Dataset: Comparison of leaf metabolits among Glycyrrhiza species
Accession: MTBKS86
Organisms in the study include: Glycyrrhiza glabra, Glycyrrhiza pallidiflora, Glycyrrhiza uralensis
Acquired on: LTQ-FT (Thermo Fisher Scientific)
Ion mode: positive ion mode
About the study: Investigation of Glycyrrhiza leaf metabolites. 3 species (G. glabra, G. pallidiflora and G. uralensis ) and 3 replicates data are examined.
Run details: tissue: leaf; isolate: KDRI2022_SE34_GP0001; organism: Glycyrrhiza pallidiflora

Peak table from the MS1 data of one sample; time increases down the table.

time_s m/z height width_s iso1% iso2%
246 609.281 1.1e5 12 38 6
302 609.289 1.6e6 10 - -
307 280.993 2.6e5 8 14 -
307 609.281 2.1e5 14 32 -
309 265.016 1.9e5 12 23 44
311 208.039 1.4e5 14 - -
320 376.038 1.1e5 13 21 56
339 710.655 1.8e5 10 14 78
339 292.846 1.0e5 9 - -
341 374.809 3.7e5 12 4 18
341 626.693 2.6e5 10 14 52
341 290.847 2.4e5 10 - -
341 542.732 2.4e5 12 7 82
341 458.770 2.2e5 10 6 63
341 794.617 1.5e5 9 15 47
344 616.664 1.1e5 6 - -
344 534.701 1.0e5 6 - -
345 532.703 1.1e5 6 - -
363 578.230 2.3e5 8 - -
365 564.214 6.7e5 9 23 -
365 490.177 2.0e5 11 19 -
365 455.116 1.9e5 11 17 -
365 439.143 1.4e5 11 - -
367 504.193 4.1e5 11 24 4
376 681.232 2.7e5 9 - -
376 527.159 1.9e5 9 13 -
376 522.203 1.5e5 15 15 -
376 491.184 1.2e5 9 18 -
376 652.230 1.1e5 11 21 -
376 543.133 1.1e5 9 - -
380 519.178 5.1e5 9 17 -
380 861.296 1.2e5 9 - -
383 360.150 5.4e5 17 14 3
383 707.222 2.4e5 16 29 -
383 365.106 2.1e5 25 - -
383 381.080 1.5e5 16 13 7
385 702.267 3.1e5 14 21 5
385 325.113 1.8e5 11 - -
385 1044.383 1.7e5 14 39 -
385 360.141 1.2e5 17 13 -
389 458.187 1.3e5 7 - -
392 623.214 1.2e5 12 26 6
394 264.072 2.4e5 18 14 -
394 628.170 1.3e5 12 21 -
406 471.096 2.4e5 11 14 -
406 242.087 1.2e5 16 - -
408 376.038 1.2e5 31 - -
412 443.137 1.7e5 5 - -
412 457.117 1.6e5 10 12 5
413 316.160 2.5e5 14 - -
413 321.116 2.2e5 7 10 -
413 619.242 1.7e5 9 19 -
418 662.214 3.3e5 12 22 6
418 624.235 2.4e5 8 26 -
418 607.209 1.3e5 6 - -
418 629.190 1.3e5 8 - -
421 667.170 1.2e5 12 25 -
423 228.133 1.4e5 5 - -
425 345.079 1.1e5 7 - -
441 376.038 1.6e5 26 - -
454 376.038 1.7e5 58 - -
461 378.035 1.4e5 157 19 -
473 615.036 1.1e5 42 21 -
518 376.038 1.5e5 21 20 -
580 321.116 1.3e5 6 - -
580 316.160 1.3e5 4 - -
583 453.121 1.4e5 6 19 -
584 256.139 1.3e5 6 - -
584 261.095 1.1e5 7 - -
586 453.122 1.3e5 6 19 -
734 376.038 1.4e5 98 18 -
793 671.201 1.9e5 11 18 4
793 666.246 1.3e5 11 35 8
793 649.219 1.1e5 8 35 -
807 376.038 1.6e5 150 - -
823 363.126 1.9e5 11 15 -
990 376.038 1.6e5 109 22 88
1010 867.215 1.2e5 14 46 14
1039 296.170 1.1e5 7 9 -
1042 301.126 2.4e5 13 17 -
1043 579.263 1.6e5 10 23 -
1043 296.171 1.3e5 8 12 -
1045 376.038 1.7e5 39 - -
1082 376.038 1.9e5 65 21 -
1083 595.145 1.3e5 12 45 5
1096 433.168 1.7e5 21 15 -
1131 376.038 1.8e5 24 18 -
1131 395.059 1.3e5 29 15 -
1153 376.038 1.9e5 60 20 -
1179 347.131 3.3e5 19 19 3
1179 342.176 2.3e5 19 14 -
1180 671.274 1.5e5 15 - -
1185 385.147 1.2e5 12 16 -
1204 376.040 1.3e5 6 24 -
1208 386.202 2.2e5 12 - -
1208 391.158 1.6e5 10 19 -
1229 390.103 1.1e5 25 12 -
1231 395.059 1.7e5 25 14 -
1241 235.181 1.1e5 25 - -
1251 205.097 1.1e5 13 - -
